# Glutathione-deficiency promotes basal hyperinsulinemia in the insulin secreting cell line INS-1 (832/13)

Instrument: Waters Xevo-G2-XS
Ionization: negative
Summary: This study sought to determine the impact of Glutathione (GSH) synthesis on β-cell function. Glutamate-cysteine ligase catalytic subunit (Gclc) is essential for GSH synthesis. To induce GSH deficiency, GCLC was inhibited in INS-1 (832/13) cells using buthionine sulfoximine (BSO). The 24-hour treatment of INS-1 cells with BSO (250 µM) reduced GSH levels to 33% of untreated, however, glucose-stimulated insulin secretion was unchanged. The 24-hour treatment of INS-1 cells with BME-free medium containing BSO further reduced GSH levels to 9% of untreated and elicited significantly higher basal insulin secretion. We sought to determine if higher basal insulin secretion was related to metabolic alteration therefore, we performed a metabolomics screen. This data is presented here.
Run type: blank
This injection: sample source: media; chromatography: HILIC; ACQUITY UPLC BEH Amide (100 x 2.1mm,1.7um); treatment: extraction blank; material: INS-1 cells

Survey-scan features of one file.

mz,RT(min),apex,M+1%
215.072,0.71,1.9e4,-
319.226,0.71,1.9e4,-
485.346,0.71,1.4e4,-
463.228,0.71,1.3e4,-
303.141,0.71,1.2e4,-
368.156,0.71,1.1e4,-
300.086,0.71,1.0e4,-
431.328,0.71,9.6e3,-
385.294,0.71,8.3e3,-
530.253,0.71,7.3e3,-
513.373,0.71,6.2e3,-
469.351,0.71,4.9e3,-
415.225,0.72,4.4e4,-
327.182,0.72,4.2e4,-
257.175,0.72,3.9e4,-
347.233,0.72,2.5e4,-
277.015,0.72,1.7e4,-
183.139,0.72,1.5e4,-
371.279,0.72,1.3e4,-
364.163,0.72,1.2e4,-
695.324,0.72,1.2e4,-
394.168,0.72,1.1e4,-
365.139,0.72,1.1e4,-
389.281,0.72,1.1e4,-
487.164,0.72,1.0e4,-
423.164,0.72,9.8e3,-
397.187,0.72,5.9e3,-
541.366,0.72,4.9e3,-
625.329,0.72,3.1e4,-
341.160,0.72,3.0e4,-
433.330,0.72,2.2e4,-
129.054,0.72,1.9e4,-
265.149,0.72,1.9e4,-
291.171,0.72,1.8e4,-
332.177,0.72,1.1e4,-
179.081,0.72,1.1e4,-
403.184,0.72,9.5e3,-
275.165,0.72,8.5e3,-
189.090,0.72,8.2e3,-
471.334,0.72,8.0e3,-
348.163,0.72,7.1e3,-
599.426,0.72,7.1e3,-
426.319,0.72,6.0e3,-
382.165,0.72,5.5e3,-
406.204,0.72,5.3e3,-
424.171,0.72,5.1e3,-
527.263,0.72,4.5e3,-
503.353,0.73,3.8e4,-
361.161,0.73,3.2e4,-
272.231,0.73,3.2e4,-
280.622,0.73,2.2e4,-
239.125,0.73,2.1e4,-
176.082,0.73,1.7e4,-
204.112,0.73,1.6e4,-
375.174,0.73,1.5e4,-
587.241,0.73,1.5e4,-
151.074,0.73,1.5e4,-
483.150,0.73,1.4e4,-
451.341,0.73,1.3e4,-
512.187,0.73,1.3e4,-
457.315,0.73,1.2e4,-
511.180,0.73,1.2e4,-
398.290,0.73,1.1e4,-
505.132,0.73,1.1e4,-
653.245,0.73,1.0e4,47
553.248,0.73,9.5e3,-
201.148,0.73,8.3e3,-
369.180,0.73,8.0e3,-
533.163,0.73,7.9e3,-
441.211,0.73,7.8e3,-
574.259,0.73,7.1e3,-
617.317,0.73,6.9e3,-
582.301,0.73,6.4e3,-
529.265,0.73,6.2e3,-
517.127,0.73,5.3e3,-
495.438,0.73,5.1e3,-
187.132,0.73,3.3e4,-
145.112,0.73,3.2e4,-
439.340,0.73,2.7e4,-
351.216,0.73,2.2e4,-
210.156,0.73,2.0e4,-
395.245,0.73,2.0e4,-
181.066,0.73,1.9e4,-
169.047,0.73,1.7e4,-
672.380,0.73,1.7e4,-
241.572,0.73,1.6e4,-
669.456,0.73,1.5e4,53
333.093,0.73,1.5e4,-
329.230,0.73,1.4e4,-
173.117,0.73,1.3e4,-
638.395,0.73,1.3e4,-
184.000,0.73,1.3e4,-
557.237,0.73,1.3e4,-
601.291,0.73,1.2e4,-
352.214,0.73,1.2e4,-
314.241,0.73,1.1e4,-
163.049,0.73,1.1e4,-
437.324,0.73,1.0e4,-
335.219,0.73,1.0e4,-
443.300,0.73,9.6e3,-
